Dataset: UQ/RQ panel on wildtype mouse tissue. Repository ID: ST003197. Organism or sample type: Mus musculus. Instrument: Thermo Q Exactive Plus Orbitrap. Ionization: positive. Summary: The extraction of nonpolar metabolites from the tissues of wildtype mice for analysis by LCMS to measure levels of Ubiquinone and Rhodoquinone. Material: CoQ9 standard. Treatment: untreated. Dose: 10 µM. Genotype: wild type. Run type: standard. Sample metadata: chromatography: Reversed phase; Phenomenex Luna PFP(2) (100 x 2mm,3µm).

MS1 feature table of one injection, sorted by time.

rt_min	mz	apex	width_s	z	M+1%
7.79	943.7	1.5e4	7	-	-
7.79	613.6	1.5e4	3	-	-
7.79	646.7	1.1e4	3	-	-
7.79	682.8	1.1e4	9	-	-
7.79	782.7	1.1e4	10	-	-
7.79	961.7	7.1e3	7	-	-
7.80	698.8	1.1e4	10	-	-
7.81	657.5	1.2e4	7	-	-
7.81	864.7	1.0e4	14	-	-
7.81	684.4	7.8e3	20	-	-
7.82	604.6	1.9e4	2	-	-
7.82	646.8	1.2e4	9	-	-
7.82	730.6	1.2e4	19	-	-
7.82	674.5	1.1e4	7	-	-
7.82	731.5	1.1e4	16	-	-
7.82	632.8	7.2e3	12	-	-
7.83	628.5	2.4e4	24	-	-
7.83	645.5	1.1e4	16	-	-
7.83	662.7	1.1e4	25	-	-
7.84	714.7	1.1e4	6	-	-
7.84	688.6	7.8e3	4	-	-
7.85	857.6	1.4e4	4	-	-
7.85	611.6	7.5e3	4	-	-
7.86	946.7	9.2e3	42	-	-
7.86	643.5	8.3e3	21	-	-
7.86	700.5	7.8e3	14	-	-
7.87	965.7	1.0e4	15	-	-
7.87	648.8	8.4e3	86	-	-
7.87	755.6	7.2e3	12	-	-
7.88	641.5	1.4e4	7	-	-
7.88	661.5	1.1e4	9	-	-
7.88	764.6	8.3e3	25	-	-
7.90	794.6	8.3e3	11	-	-
7.91	613.6	1.6e4	7	-	-
7.91	782.7	1.1e4	3	-	-
7.91	803.6	9.9e3	38	-	-
7.91	850.7	8.9e3	21	-	-
7.91	970.7	8.6e3	7	-	-
7.91	611.3	8.4e3	10	-	-
7.91	798.6	8.3e3	12	-	-
7.91	961.7	7.8e3	5	-	-
7.91	771.5	7.7e3	12	-	-
7.91	818.6	7.4e3	22	-	-
7.92	744.6	9.1e3	7	-	-
7.92	833.5	9.0e3	21	1	82
7.92	641.6	8.9e3	6	-	-
7.93	857.7	1.5e4	8	-	-
7.93	900.7	8.3e3	7	-	-
7.94	688.5	2.1e4	67	-	-
7.94	877.7	9.0e3	9	-	-
7.94	771.6	8.5e3	7	-	-
7.94	790.6	8.4e3	28	-	-
7.94	667.6	8.0e3	11	-	-
7.94	692.5	7.6e3	10	-	-
7.94	610.2	7.2e3	13	-	-
7.95	833.6	8.5e3	8	1	84
7.95	828.6	7.6e3	12	-	-
7.97	682.8	1.1e4	9	-	-
7.97	817.6	9.4e3	4	-	-
7.97	843.7	9.2e3	18	-	-
7.97	714.5	8.1e3	24	-	-
7.97	816.6	7.7e3	8	-	-
7.98	610.6	1.7e4	11	1	44
7.98	661.5	1.5e4	9	-	-
7.98	698.8	1.1e4	8	-	-
7.98	971.7	7.1e3	6	-	-
7.99	969.7	8.8e3	22	-	-
7.99	765.5	8.0e3	26	-	-
8.01	700.6	9.3e3	4	-	-
8.01	770.6	8.0e3	6	-	-
8.01	640.6	1.9e4	38	-	-
8.01	659.5	1.2e4	22	-	-
8.01	782.7	9.7e3	3	-	-
8.01	798.7	8.8e3	5	-	-
8.01	833.6	7.9e3	1	-	-
8.01	687.4	2.0e4	2	-	-
8.01	944.7	1.2e4	13	-	-
8.01	662.7	1.1e4	2	-	-
8.01	804.6	7.4e3	13	-	-
8.02	774.6	1.3e4	21	-	-
8.02	638.6	2.5e4	15	-	-
8.02	697.6	1.0e4	1	-	-
8.02	641.6	9.0e3	5	-	-
8.02	818.6	7.8e3	2	-	-
8.02	834.6	7.6e3	7	-	-
8.02	706.5	7.4e3	15	-	-
8.02	643.5	9.7e3	7	-	-
8.02	684.4	8.5e3	9	-	-
8.02	656.5	1.0e4	14	-	-
8.02	830.6	9.2e3	61	-	-
8.03	668.6	2.8e4	1	-	-
8.03	899.7	1.9e4	16	-	-
8.03	604.6	1.5e4	0	-	-
8.03	657.5	1.2e4	1	-	-
8.03	836.6	7.6e3	5	-	-
8.03	696.6	2.2e4	1	-	-
8.03	815.6	7.9e3	13	-	-
8.03	812.6	7.9e3	1	-	-
8.03	643.5	7.6e3	1	-	-
8.03	847.6	7.5e3	5	-	-
